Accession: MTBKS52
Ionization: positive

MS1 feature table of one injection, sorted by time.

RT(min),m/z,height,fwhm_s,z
15.54,638.655,3.9e1,6,-
15.54,558.517,2.4e1,3,-
15.54,182.194,2.3e1,4,-
15.55,538.547,6.3e1,8,1
15.55,534.511,4.0e1,5,-
15.55,532.491,3.4e1,7,-
15.55,625.641,2.5e1,5,-
15.55,927.273,2.3e1,3,-
15.56,538.535,6.5e1,4,1
15.56,660.646,4.6e1,8,-
15.56,644.621,3.6e1,10,-
15.56,581.597,3.2e1,3,-
15.56,114.019,2.2e1,18,-
15.56,110.020,1.9e1,4,-
15.56,531.272,1.8e1,6,-
15.56,429.329,1.7e1,2,-
15.56,584.505,1.7e1,6,-
15.56,742.722,1.6e1,6,-
15.57,141.986,7.9e1,17,-
15.57,636.655,4.7e1,6,-
15.57,602.577,4.2e1,5,-
15.57,142.991,3.7e1,6,-
15.57,642.596,3.5e1,10,-
15.57,637.653,3.1e1,13,-
15.57,535.524,2.7e1,9,-
15.57,569.591,2.6e1,8,-
15.57,470.480,1.9e1,3,-
15.57,492.468,1.7e1,3,-
15.58,552.563,6.9e1,7,-
15.58,526.541,3.7e1,6,-
15.58,678.705,3.5e1,4,-
15.58,633.623,3.4e1,9,-
15.58,506.476,2.6e1,6,-
15.58,615.567,2.2e1,4,-
15.58,687.658,1.8e1,3,-
15.58,555.575,2.6e1,11,-
15.58,702.699,2.3e1,6,-
15.58,594.312,2.1e1,5,-
15.58,494.818,1.9e1,6,-
15.58,675.682,1.8e1,4,-
15.58,495.475,1.8e1,4,-
15.59,593.279,5.2e1,4,-
15.59,593.597,4.6e1,2,-
15.59,145.958,4.0e1,14,-
15.59,518.476,2.8e1,3,-
15.59,103.961,2.7e1,17,-
15.60,646.628,4.4e1,8,-
15.60,676.684,3.8e1,5,-
15.60,611.628,2.5e1,6,-
15.60,542.564,1.9e1,5,-
15.60,465.264,1.6e1,4,-
15.61,579.570,4.5e1,9,-
15.61,551.545,4.3e1,9,-
15.61,429.408,3.8e1,3,-
15.61,660.656,3.6e1,2,-
15.61,563.542,3.1e1,5,-
15.61,537.529,3.0e1,8,-
15.61,401.311,1.9e1,4,-
15.61,445.334,1.4e1,5,-
15.62,650.658,4.3e1,5,-
15.62,645.622,2.6e1,4,-
15.62,531.283,2.5e1,4,-
15.62,544.499,2.0e1,14,-
15.62,500.531,1.9e1,4,-
15.62,499.504,1.6e1,4,-
15.63,606.607,6.1e1,26,1
15.63,692.702,3.1e1,8,-
15.63,525.521,3.0e1,8,-
15.63,556.571,2.8e1,3,-
15.63,466.437,2.6e1,6,-
15.63,245.884,2.5e1,5,-
15.63,480.466,2.5e1,10,-
15.64,583.612,2.4e1,4,-
15.64,703.684,1.6e1,5,-
15.64,592.588,6.6e1,8,-
15.64,536.530,6.3e1,13,-
15.64,608.620,5.9e1,9,-
15.64,581.588,4.2e1,4,-
15.64,586.536,3.3e1,5,-
15.64,482.477,3.0e1,5,-
15.64,597.632,2.8e1,8,-
15.64,671.637,2.3e1,4,-
15.64,100.960,2.0e1,5,-
15.65,595.612,4.3e1,8,-
15.65,651.669,2.5e1,4,-
15.65,492.449,1.9e1,5,-
15.65,547.522,1.9e1,6,-
15.66,658.624,4.1e1,6,-
15.66,496.498,3.4e1,13,-
15.66,569.583,3.0e1,3,-
15.66,673.647,2.2e1,3,-
15.66,453.795,2.2e1,5,-
15.66,653.692,2.0e1,7,-
15.66,570.487,1.6e1,7,-
15.67,144.987,6.7e1,9,-
15.67,596.627,5.0e1,6,-
15.67,638.655,4.7e1,5,-
15.67,609.619,4.7e1,4,-
15.67,660.645,4.1e1,2,-
15.67,621.628,3.6e1,5,-
15.67,619.605,3.2e1,6,-
15.67,286.914,1.8e1,3,-
15.68,582.602,5.8e1,13,-
15.68,636.645,5.6e1,6,-
15.68,337.283,4.0e1,13,-
15.68,644.613,3.6e1,2,-
15.68,541.203,2.5e1,4,-
15.68,103.956,1.8e1,3,-
15.69,140.998,5.5e1,11,-
15.69,690.697,4.8e1,4,-
15.69,601.554,2.5e1,6,-
15.69,182.197,2.4e1,3,-
15.69,467.297,1.9e1,4,-
15.69,102.132,1.9e1,10,-
15.69,716.206,1.8e1,6,-
15.69,578.574,7.7e1,33,-
15.69,540.555,5.7e1,29,-
15.69,596.615,5.6e1,13,-
15.69,632.617,4.8e1,3,-
15.69,484.414,4.3e1,5,-
15.69,631.596,3.7e1,6,-
15.69,633.629,3.5e1,3,-
15.69,637.663,2.7e1,3,-
15.69,401.293,2.3e1,4,-
15.69,430.436,1.9e1,5,-
15.70,664.678,4.8e1,7,1
15.70,602.569,4.6e1,3,-
15.70,553.560,4.5e1,23,-
15.70,512.530,4.2e1,15,-
15.70,603.578,3.4e1,17,-
15.70,429.413,3.3e1,3,-
15.70,605.601,3.0e1,3,-
15.70,549.518,2.6e1,5,-
15.70,468.462,1.8e1,4,-
15.70,689.677,1.7e1,4,-
15.70,531.277,1.6e1,4,-
15.70,641.585,1.4e1,5,-
15.71,560.528,4.5e1,6,-
15.71,223.997,3.1e1,6,-
15.71,555.577,3.0e1,6,-
15.72,536.522,6.4e1,7,-
15.72,636.659,6.2e1,6,-
15.72,579.567,4.1e1,6,-
15.72,690.708,3.1e1,3,-
15.72,103.961,2.0e1,2,-
15.72,357.266,1.5e1,3,-
15.73,562.543,6.7e1,31,-
15.73,602.576,5.0e1,4,-
15.73,522.512,4.7e1,4,-
15.73,577.554,4.3e1,5,-
15.73,223.991,3.7e1,3,-
15.73,656.612,3.5e1,5,-
15.73,165.993,2.9e1,6,-
15.73,714.666,1.7e1,5,-
15.74,574.544,6.3e1,9,-
15.74,595.606,4.4e1,9,-
15.74,644.628,4.3e1,6,-
15.74,145.960,3.4e1,6,-
15.74,523.519,2.9e1,5,-
15.74,583.614,2.3e1,3,-
15.75,564.563,8.0e1,9,-
15.75,620.619,7.0e1,10,-
15.75,510.506,4.8e1,4,-
15.75,572.518,3.7e1,6,-
15.75,508.296,2.0e1,5,-
15.75,738.714,1.6e1,5,-
15.75,580.585,7.5e1,3,-
15.75,646.640,5.0e1,9,-
15.75,186.983,4.1e1,9,-
15.75,607.597,3.9e1,6,-
15.75,365.271,2.7e1,4,-
15.75,528.550,2.6e1,8,-
15.75,700.689,2.2e1,5,-
15.75,478.452,1.8e1,4,-
15.75,100.962,1.7e1,9,-
15.76,608.616,7.2e1,14,-
15.76,553.554,4.9e1,5,-
15.76,718.738,2.4e1,4,-
15.76,677.700,2.0e1,6,-
15.76,627.549,1.9e1,6,-
15.77,593.584,3.8e1,5,-
15.77,690.700,3.6e1,5,-
15.77,589.559,3.4e1,23,-
15.77,498.513,3.3e1,20,-
15.77,584.608,2.7e1,8,-
15.77,480.448,2.5e1,6,-
15.78,610.636,6.1e1,11,-
15.78,526.544,5.4e1,6,-
15.78,600.556,3.9e1,4,-
15.78,496.488,3.9e1,5,-
15.78,520.498,3.1e1,3,-
15.78,651.680,2.8e1,3,-
15.78,558.512,2.7e1,3,-
15.78,101.014,2.4e1,4,-
15.79,568.590,6.7e1,10,-
15.79,596.625,5.4e1,6,-
15.79,339.348,4.7e1,3,-
15.79,182.966,4.5e1,6,-
15.79,532.491,2.9e1,10,-
15.79,670.637,2.6e1,5,-
